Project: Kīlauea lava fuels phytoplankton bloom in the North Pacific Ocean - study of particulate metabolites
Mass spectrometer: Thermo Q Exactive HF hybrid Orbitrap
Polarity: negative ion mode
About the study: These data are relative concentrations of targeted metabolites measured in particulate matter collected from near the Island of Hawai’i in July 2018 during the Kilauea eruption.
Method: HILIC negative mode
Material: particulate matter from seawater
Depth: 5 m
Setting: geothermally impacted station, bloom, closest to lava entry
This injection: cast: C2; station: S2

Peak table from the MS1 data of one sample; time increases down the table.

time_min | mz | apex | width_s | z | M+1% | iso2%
17.79 | 60.9792 | 9.5e4 | 9 | - | - | -
17.79 | 107.9330 | 8.9e4 | 54 | - | - | -
17.79 | 96.9763 | 7.2e4 | 11 | - | - | -
17.82 | 199.1698 | 8.6e4 | 12 | - | - | -
17.82 | 157.0116 | 7.5e4 | 8 | - | - | -
17.85 | 136.9391 | 1.8e5 | 31 | - | - | -
17.86 | 63.9995 | 7.2e4 | 7 | - | - | -
17.86 | 134.8937 | 6.5e4 | 9 | - | - | -
17.89 | 131.0816 | 9.4e4 | 17 | - | - | -
17.89 | 87.0076 | 8.1e4 | 13 | - | - | -
17.91 | 173.1037 | 2.0e5 | 20 | - | - | -
17.91 | 162.9761 | 8.9e4 | 9 | - | - | -
17.93 | 270.0661 | 6.0e4 | 12 | - | - | -
17.94 | 61.0093 | 1.0e5 | 16 | - | - | -
17.94 | 256.2364 | 6.5e4 | 14 | - | - | -
17.96 | 61.0018 | 2.5e5 | 10 | - | - | -
17.97 | 165.0187 | 5.7e4 | 9 | - | - | -
17.99 | 356.3711 | 5.9e4 | 8 | - | - | -
17.99 | 355.8700 | 5.5e4 | 6 | - | - | -
18.00 | 193.9728 | 7.8e4 | 11 | - | - | -
18.00 | 89.0232 | 6.7e4 | 7 | - | - | -
18.02 | 60.9738 | 1.1e5 | 20 | - | - | -
18.03 | 61.0269 | 1.9e5 | 17 | - | - | -
18.03 | 212.8345 | 7.7e4 | 23 | - | - | -
18.06 | 117.0182 | 1.0e5 | 14 | - | - | -
18.08 | 61.1147 | 3.7e5 | 19 | - | - | -
18.08 | 60.8694 | 3.3e5 | 6 | - | - | -
18.10 | 61.0052 | 1.0e5 | 11 | - | - | -
18.10 | 263.9121 | 7.7e4 | 8 | - | - | -
18.11 | 91.0290 | 3.0e5 | 5 | - | - | -
18.11 | 65.0132 | 1.5e5 | 11 | - | - | -
18.11 | 122.0348 | 1.3e5 | 13 | - | - | -
18.11 | 123.0554 | 1.2e5 | 14 | - | - | -
18.11 | 95.0240 | 6.4e4 | 22 | - | - | -
18.13 | 133.0173 | 7.3e4 | 7 | - | - | -
18.13 | 212.8725 | 5.7e4 | 8 | - | - | -
18.14 | 258.9114 | 7.9e4 | 14 | - | - | -
18.14 | 214.8325 | 7.9e4 | 34 | - | - | -
18.16 | 214.0814 | 2.9e5 | 37 | - | - | -
18.16 | 92.0243 | 1.3e5 | 10 | - | - | -
18.16 | 163.0618 | 1.3e5 | 10 | - | - | -
18.16 | 250.9226 | 8.3e4 | 7 | - | - | -
18.16 | 86.0236 | 6.9e4 | 16 | - | - | -
18.17 | 155.9996 | 1.4e5 | 19 | - | - | -
18.17 | 283.6374 | 9.5e4 | 382 | - | - | -
18.17 | 218.9696 | 6.8e4 | 13 | - | - | -
18.19 | 81.0446 | 1.1e5 | 11 | - | - | -
18.19 | 63.9995 | 1.0e5 | 11 | - | - | -
18.19 | 60.9735 | 9.5e4 | 11 | - | - | -
18.19 | 82.0399 | 9.1e4 | 15 | - | - | -
18.20 | 61.0020 | 1.7e5 | 8 | - | - | -
18.20 | 96.0080 | 5.8e4 | 5 | - | - | -
18.22 | 111.0189 | 9.3e4 | 12 | - | - | -
18.22 | 228.9272 | 7.4e4 | 5 | - | - | -
18.22 | 234.9473 | 5.0e4 | 5 | - | - | -
18.23 | 158.0075 | 3.1e5 | 96 | - | - | -
18.23 | 132.0557 | 2.5e5 | 14 | - | - | -
18.23 | 61.0169 | 1.8e5 | 31 | - | - | -
18.23 | 270.0660 | 9.8e4 | 17 | - | - | -
18.23 | 98.0236 | 9.3e4 | 45 | - | - | -
18.25 | 256.2364 | 8.4e4 | 14 | - | - | -
18.25 | 199.1699 | 7.9e4 | 28 | - | - | -
18.27 | 283.6295 | 8.6e4 | 240 | - | - | -
18.27 | 165.0187 | 6.9e4 | 24 | - | - | -
18.28 | 143.9147 | 6.9e4 | 11 | - | - | -
18.30 | 363.8703 | 6.6e4 | 15 | - | - | -
18.31 | 155.9995 | 9.8e4 | 10 | - | - | -
18.31 | 140.9647 | 9.6e4 | 40 | - | - | -
18.33 | 214.0802 | 2.8e5 | 78 | - | - | -
18.34 | 60.9567 | 2.1e5 | 42 | - | - | -
18.34 | 227.7319 | 1.3e5 | 27 | - | - | -
18.34 | 237.1246 | 1.1e5 | 56 | - | - | -
18.34 | 148.1124 | 6.2e4 | 8 | - | - | -
18.36 | 87.0076 | 7.7e4 | 12 | - | - | -
18.36 | 117.0179 | 6.9e4 | 6 | - | - | -
18.36 | 152.9168 | 6.7e4 | 8 | - | - | -
18.37 | 61.1146 | 3.2e5 | 19 | - | - | -
18.37 | 60.8694 | 3.0e5 | 9 | - | - | -
18.37 | 61.0170 | 2.0e5 | 11 | - | - | -
18.37 | 92.0494 | 1.9e5 | 46 | - | - | -
18.37 | 264.9432 | 1.2e5 | 44 | - | - | -
18.37 | 60.9740 | 1.2e5 | 22 | - | - | -
18.37 | 61.0098 | 1.0e5 | 6 | - | - | -
18.37 | 60.9790 | 1.0e5 | 17 | - | - | -
18.37 | 203.9361 | 6.0e4 | 9 | - | - | -
18.37 | 211.2816 | 5.9e4 | 7 | - | - | -
18.39 | 60.9671 | 1.4e5 | 10 | - | - | -
18.39 | 98.9547 | 7.2e4 | 15 | - | - | -
18.43 | 166.9518 | 8.0e4 | 14 | - | - | -
18.43 | 81.0446 | 7.1e4 | 6 | - | - | -
18.45 | 61.1146 | 3.2e5 | 9 | - | - | -
18.45 | 138.0187 | 7.5e4 | 25 | - | - | -
18.47 | 214.8325 | 9.7e4 | 14 | - | - | -
18.47 | 107.9331 | 9.6e4 | 19 | - | - | -
18.48 | 107.0352 | 3.7e5 | 8 | - | - | -
18.48 | 109.0396 | 2.8e5 | 7 | - | - | -
18.48 | 61.0269 | 2.2e5 | 31 | - | - | -
18.48 | 193.9730 | 7.3e4 | 12 | - | - | -
18.48 | 163.0618 | 6.5e4 | 9 | - | - | -
18.50 | 266.9408 | 6.4e4 | 17 | - | - | -
